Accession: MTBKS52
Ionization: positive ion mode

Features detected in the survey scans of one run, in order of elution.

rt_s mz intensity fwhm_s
661 577.296 3.3e1 4
662 111.988 1.7e1 4
662 114.971 1.0e1 4
662 110.522 9.8e0 6
663 149.966 7.5e0 3
663 432.891 7.1e0 4
664 114.019 8.1e0 3
665 139.991 3.6e1 4
665 159.971 1.5e1 4
665 169.985 1.3e1 4
665 112.951 8.1e0 4
665 182.984 3.2e1 5
665 130.969 2.7e1 15
665 241.890 2.6e1 7
666 112.975 1.1e1 6
666 143.964 2.6e1 6
666 144.991 7.1e0 4
667 100.009 8.1e0 4
668 112.979 1.1e1 6
668 561.193 2.7e1 3
668 165.998 1.1e1 3
669 527.247 5.0e1 6
669 300.987 2.0e1 6
670 113.016 1.9e1 14
670 559.182 4.7e1 5
670 561.181 3.8e1 4
670 470.252 1.9e1 6
670 144.987 1.0e1 5
670 604.179 8.1e0 5
671 307.197 1.8e1 4
671 302.983 1.5e1 5
671 101.072 1.9e1 7
672 139.993 3.5e1 9
672 186.964 3.4e1 3
672 159.969 1.2e1 4
673 182.982 2.3e1 3
673 111.985 1.6e1 11
674 102.093 1.1e1 8
674 337.282 4.9e1 6
674 619.265 1.3e1 4
